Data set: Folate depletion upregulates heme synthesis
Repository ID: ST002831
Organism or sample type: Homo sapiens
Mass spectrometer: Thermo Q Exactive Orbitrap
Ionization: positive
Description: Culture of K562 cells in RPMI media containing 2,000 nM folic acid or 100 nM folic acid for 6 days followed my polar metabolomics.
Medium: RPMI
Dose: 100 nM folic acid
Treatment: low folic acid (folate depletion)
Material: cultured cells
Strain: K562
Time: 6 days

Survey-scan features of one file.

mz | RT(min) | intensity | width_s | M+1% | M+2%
375.103 | 3.08 | 2.0e5 | 11 | - | -
815.635 | 3.08 | 1.8e5 | 9 | - | -
240.050 | 3.12 | 1.4e6 | 15 | 13 | -
258.061 | 3.12 | 1.1e6 | 56 | - | -
299.087 | 3.12 | 9.8e5 | 30 | - | -
314.087 | 3.12 | 9.0e5 | 19 | - | -
454.156 | 3.12 | 8.6e5 | 15 | - | -
115.050 | 3.12 | 6.4e5 | 9 | - | -
140.082 | 3.12 | 6.3e5 | 15 | - | -
431.080 | 3.12 | 6.0e5 | 17 | - | -
74.024 | 3.12 | 4.7e5 | 9 | - | -
257.113 | 3.12 | 4.4e5 | 32 | - | -
190.108 | 3.12 | 3.9e5 | 47 | - | -
409.098 | 3.12 | 3.8e5 | 15 | - | -
393.114 | 3.12 | 3.5e5 | 11 | - | -
316.065 | 3.12 | 3.4e5 | 37 | - | -
308.098 | 3.12 | 3.2e5 | 14 | - | -
378.103 | 3.12 | 3.1e5 | 39 | - | -
177.128 | 3.12 | 2.6e5 | 32 | - | -
282.060 | 3.12 | 2.4e5 | 13 | - | -
249.185 | 3.12 | 2.4e5 | 15 | - | -
225.051 | 3.12 | 2.3e5 | 9 | - | -
813.684 | 3.12 | 2.2e5 | 15 | - | -
150.066 | 3.12 | 2.1e5 | 15 | - | -
346.077 | 3.12 | 2.1e5 | 15 | - | -
199.108 | 3.15 | 1.3e6 | 17 | - | -
97.040 | 3.15 | 1.3e6 | 11 | - | -
272.040 | 3.15 | 1.1e6 | 17 | - | -
426.125 | 3.15 | 8.8e5 | 19 | - | -
349.124 | 3.15 | 8.8e5 | 17 | - | -
326.049 | 3.15 | 6.1e5 | 17 | - | -
239.066 | 3.15 | 5.0e5 | 26 | - | -
327.082 | 3.15 | 4.7e5 | 19 | - | -
208.108 | 3.15 | 4.7e5 | 19 | - | -
340.114 | 3.15 | 4.4e5 | 21 | - | -
279.145 | 3.15 | 4.1e5 | 19 | - | -
305.087 | 3.15 | 3.1e5 | 15 | - | -
88.039 | 3.15 | 3.1e5 | 15 | - | -
303.082 | 3.15 | 2.5e5 | 19 | - | -
281.125 | 3.15 | 2.5e5 | 17 | - | -
306.082 | 3.15 | 2.4e5 | 19 | - | -
228.098 | 3.15 | 2.3e5 | 11 | - | -
336.092 | 3.15 | 2.2e5 | 21 | - | -
130.159 | 3.15 | 2.2e5 | 21 | - | -
267.060 | 3.15 | 2.1e5 | 15 | - | -
315.082 | 3.15 | 2.0e5 | 19 | - | -
339.140 | 3.15 | 2.0e5 | 9 | - | -
192.051 | 3.15 | 1.8e5 | 9 | - | -
132.066 | 3.19 | 9.0e5 | 13 | - | -
160.061 | 3.19 | 8.3e5 | 51 | - | -
144.982 | 3.19 | 8.0e5 | 17 | - | -
248.113 | 3.19 | 7.3e5 | 24 | - | -
218.083 | 3.19 | 6.2e5 | 11 | - | -
214.035 | 3.19 | 6.2e5 | 21 | - | -
296.060 | 3.19 | 5.7e5 | 9 | - | -
175.072 | 3.19 | 5.5e5 | 24 | - | -
319.129 | 3.19 | 4.5e5 | 13 | - | -
146.981 | 3.19 | 3.5e5 | 17 | - | -
380.119 | 3.19 | 3.5e5 | 43 | - | -
306.118 | 3.19 | 3.4e5 | 34 | - | -
412.109 | 3.19 | 3.4e5 | 17 | - | -
309.108 | 3.19 | 3.3e5 | 17 | - | -
200.092 | 3.19 | 3.0e5 | 21 | - | -
223.072 | 3.19 | 2.8e5 | 15 | - | -
284.077 | 3.19 | 2.8e5 | 26 | - | -
341.098 | 3.19 | 2.8e5 | 15 | - | -
129.066 | 3.19 | 2.7e5 | 21 | - | -
356.182 | 3.19 | 2.7e5 | 13 | - | -
124.039 | 3.19 | 2.6e5 | 13 | - | -
374.109 | 3.19 | 2.4e5 | 11 | - | -
173.045 | 3.19 | 2.2e5 | 13 | - | -
161.092 | 3.19 | 2.2e5 | 11 | - | -
198.076 | 3.23 | 1.6e6 | 15 | - | -
259.093 | 3.23 | 1.6e6 | 19 | - | -
189.087 | 3.23 | 1.5e6 | 15 | - | -
187.024 | 3.23 | 1.4e6 | 13 | - | -
217.035 | 3.23 | 1.3e6 | 13 | - | -
285.072 | 3.23 | 1.2e6 | 17 | - | -
206.103 | 3.23 | 8.6e5 | 28 | - | -
116.071 | 3.23 | 7.1e5 | 28 | - | -
230.102 | 3.23 | 6.9e5 | 21 | - | -
153.030 | 3.23 | 6.3e5 | 15 | - | -
212.103 | 3.23 | 5.8e5 | 17 | - | -
329.098 | 3.23 | 5.5e5 | 32 | - | -
97.076 | 3.23 | 4.9e5 | 11 | - | -
184.108 | 3.23 | 4.6e5 | 17 | - | -
196.108 | 3.23 | 4.4e5 | 13 | - | -
313.103 | 3.23 | 4.0e5 | 39 | - | -
146.081 | 3.23 | 3.7e5 | 11 | - | -
198.088 | 3.23 | 3.6e5 | 17 | - | -
236.103 | 3.23 | 3.1e5 | 13 | - | -
176.034 | 3.23 | 3.0e5 | 11 | - | -
269.113 | 3.23 | 3.0e5 | 30 | - | -
326.087 | 3.23 | 2.9e5 | 24 | - | -
265.130 | 3.23 | 2.9e5 | 17 | - | -
226.082 | 3.23 | 2.5e5 | 11 | - | -
165.066 | 3.23 | 2.4e5 | 13 | - | -
368.119 | 3.23 | 2.4e5 | 13 | - | -
282.109 | 3.23 | 2.4e5 | 17 | - | -
161.045 | 3.23 | 1.8e5 | 9 | - | -
256.092 | 3.23 | 1.6e5 | 9 | - | -
262.092 | 3.26 | 1.4e6 | 21 | - | -
126.055 | 3.26 | 1.2e6 | 13 | - | -
194.093 | 3.26 | 1.1e6 | 17 | - | -
276.071 | 3.26 | 1.1e6 | 34 | - | -
245.063 | 3.26 | 7.5e5 | 13 | - | -
266.135 | 3.26 | 5.8e5 | 11 | - | -
356.119 | 3.26 | 4.9e5 | 28 | - | -
544.131 | 3.26 | 4.6e5 | 17 | - | -
289.056 | 3.26 | 4.5e5 | 21 | - | -
384.150 | 3.26 | 4.2e5 | 24 | - | -
220.045 | 3.26 | 3.5e5 | 11 | - | -
239.016 | 3.26 | 3.5e5 | 9 | - | -
221.103 | 3.26 | 3.4e5 | 15 | - | -
277.199 | 3.26 | 3.0e5 | 41 | - | -
298.056 | 3.26 | 2.4e5 | 11 | - | -
384.093 | 3.26 | 2.3e5 | 15 | - | -
239.103 | 3.26 | 2.2e5 | 13 | - | -
237.051 | 3.26 | 1.9e5 | 11 | - | -
231.098 | 3.30 | 1.5e6 | 21 | - | -
294.082 | 3.30 | 9.5e5 | 34 | - | -
170.093 | 3.30 | 9.0e5 | 28 | - | -
420.131 | 3.30 | 5.3e5 | 9 | - | -
350.125 | 3.30 | 5.0e5 | 9 | - | -
145.097 | 3.30 | 4.9e5 | 13 | - | -
128.034 | 3.30 | 3.7e5 | 56 | - | -
275.124 | 3.30 | 3.6e5 | 37 | - | -
169.050 | 3.30 | 3.0e5 | 17 | - | -
346.114 | 3.30 | 2.9e5 | 15 | - | -
763.596 | 3.30 | 2.1e5 | 13 | - | -
109.040 | 3.33 | 9.0e5 | 17 | - | -
189.040 | 3.33 | 8.1e5 | 19 | - | -
300.092 | 3.33 | 7.6e5 | 19 | - | -
127.039 | 3.33 | 7.6e5 | 13 | - | -
345.110 | 3.33 | 7.5e5 | 15 | - | -
126.066 | 3.33 | 7.0e5 | 21 | - | -
174.040 | 3.33 | 5.0e5 | 15 | - | -
209.053 | 3.33 | 4.9e5 | 19 | - | -
361.075 | 3.33 | 3.4e5 | 26 | - | -
368.155 | 3.33 | 3.1e5 | 11 | - | -
344.097 | 3.33 | 3.0e5 | 43 | - | -
352.123 | 3.33 | 2.9e5 | 15 | - | -
131.082 | 3.33 | 2.9e5 | 13 | - | -
521.055 | 3.33 | 2.5e5 | 11 | - | -
305.098 | 3.33 | 2.5e5 | 19 | - | -
499.072 | 3.33 | 2.3e5 | 17 | - | -
267.097 | 3.33 | 2.2e5 | 17 | - | -
363.109 | 3.33 | 2.2e5 | 11 | - | -
303.072 | 3.33 | 2.1e5 | 13 | - | -
364.105 | 3.37 | 9.6e5 | 11 | - | -
392.136 | 3.37 | 9.4e5 | 11 | - | -
458.130 | 3.37 | 8.5e5 | 15 | - | -
429.103 | 3.37 | 7.6e5 | 15 | - | -
271.064 | 3.37 | 7.4e5 | 15 | - | -
143.034 | 3.37 | 6.8e5 | 17 | - | -
255.034 | 3.37 | 6.6e5 | 15 | - | -
266.114 | 3.37 | 6.1e5 | 15 | - | -
221.077 | 3.37 | 6.1e5 | 15 | - | -
194.084 | 3.37 | 4.6e5 | 17 | - | -
457.134 | 3.37 | 4.5e5 | 17 | - | -
398.147 | 3.37 | 4.2e5 | 11 | - | -
184.085 | 3.37 | 3.4e5 | 11 | - | -
249.185 | 3.37 | 2.4e5 | 15 | - | -
391.139 | 3.37 | 2.1e5 | 9 | - | -
232.045 | 3.37 | 2.0e5 | 9 | - | -
354.133 | 3.37 | 1.9e5 | 9 | - | -
284.124 | 3.37 | 1.8e5 | 9 | - | -
173.042 | 3.40 | 1.6e6 | 17 | - | -
200.056 | 3.40 | 1.4e6 | 21 | - | -
516.099 | 3.40 | 1.3e6 | 17 | 17 | -
290.092 | 3.40 | 1.1e6 | 11 | - | -
483.168 | 3.40 | 1.1e6 | 13 | - | -
294.099 | 3.40 | 9.3e5 | 11 | - | -
249.078 | 3.40 | 9.1e5 | 13 | - | -
435.055 | 3.40 | 8.1e5 | 15 | - | -
512.196 | 3.40 | 7.6e5 | 13 | - | -
219.098 | 3.40 | 7.4e5 | 15 | - | -
340.124 | 3.40 | 6.5e5 | 15 | - | -
564.120 | 3.40 | 6.3e5 | 21 | - | -
360.129 | 3.40 | 6.0e5 | 19 | - | -
129.035 | 3.40 | 5.0e5 | 11 | - | -
105.055 | 3.40 | 4.8e5 | 15 | - | -
345.079 | 3.40 | 4.7e5 | 15 | - | -
176.092 | 3.40 | 3.7e5 | 17 | - | -
434.058 | 3.40 | 3.2e5 | 11 | - | -
347.054 | 3.40 | 3.2e5 | 9 | - | -
419.130 | 3.40 | 3.2e5 | 17 | - | -
339.060 | 3.40 | 2.9e5 | 9 | - | -
511.200 | 3.40 | 2.8e5 | 9 | - | -
171.124 | 3.40 | 2.7e5 | 15 | - | -
207.098 | 3.40 | 2.6e5 | 11 | - | -
236.077 | 3.40 | 2.5e5 | 21 | - | -
382.098 | 3.40 | 2.4e5 | 17 | - | -
274.056 | 3.40 | 2.3e5 | 9 | - | -
210.087 | 3.40 | 1.9e5 | 11 | - | -
225.048 | 3.44 | 1.6e6 | 13 | - | -
501.170 | 3.44 | 1.4e6 | 13 | 18 | -
418.098 | 3.44 | 9.7e5 | 19 | 18 | -
330.084 | 3.44 | 8.0e5 | 15 | - | -
277.016 | 3.44 | 7.6e5 | 19 | - | -
